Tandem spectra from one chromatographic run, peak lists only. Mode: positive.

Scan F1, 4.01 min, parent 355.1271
329.118	15
328.055	14
323.101	100
309.232	17
279.108	14
258.166	19
174.133	25
143.092	14
135.080	16
82.947	18

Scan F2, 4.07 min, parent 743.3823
743.390	63
693.359	28
684.406	52
375.170	100
312.149	29
226.121	49
216.101	47
150.057	64
133.032	29
84.082	29

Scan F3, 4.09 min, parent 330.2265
330.227	15
301.121	76
283.109	100
241.097	74
240.089	17
226.074	29
213.102	18
212.092	14
198.078	12
197.071	16

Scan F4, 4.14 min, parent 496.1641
496.168	93
359.001	25
322.202	23
321.135	33
320.134	100
259.043	29
246.113	21
243.116	21
159.048	22
113.025	25

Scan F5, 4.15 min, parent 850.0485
808.995	47
808.007	100
675.976	23
632.227	21
585.274	31
460.139	21
319.941	29
227.926	28
187.150	35
83.085	23

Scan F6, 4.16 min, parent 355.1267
355.129	70
353.229	14
323.102	100
312.109	10
297.072	10
281.112	9
280.111	12
270.084	8
257.069	9
199.093	8

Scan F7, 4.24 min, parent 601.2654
601.262	100
524.310	20
301.117	71
285.121	22
283.240	27
255.109	100
204.088	63
159.080	29
138.054	33
136.077	21

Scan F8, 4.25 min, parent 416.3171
416.317	68
300.142	13
299.139	100
284.118	4
271.148	5
226.106	4
222.087	5
212.129	4
211.122	8
196.102	5

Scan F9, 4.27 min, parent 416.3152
416.317	33
300.143	15
299.140	100
271.147	5
239.118	2
237.112	3
225.101	9
212.131	5
211.121	4
122.027	2

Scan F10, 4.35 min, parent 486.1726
486.176	22
432.195	9
428.060	12
333.144	8
327.111	10
315.183	12
311.145	9
310.143	100
307.125	9
229.995	19

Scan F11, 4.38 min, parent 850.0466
850.055	14
809.026	19
808.008	100
807.943	24
764.225	13
631.973	16
476.229	13
390.896	14
359.903	12
155.080	12

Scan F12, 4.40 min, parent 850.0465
850.048	45
808.001	100
796.926	24
635.967	16
515.095	17
396.230	17
355.095	19
245.929	20
215.147	16
212.913	24

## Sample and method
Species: Homo sapiens
Mass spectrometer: maXis 4G
Preparation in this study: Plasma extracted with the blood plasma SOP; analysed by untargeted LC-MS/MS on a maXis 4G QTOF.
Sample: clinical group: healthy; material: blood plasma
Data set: Nobel twin study blood plasma
MassIVE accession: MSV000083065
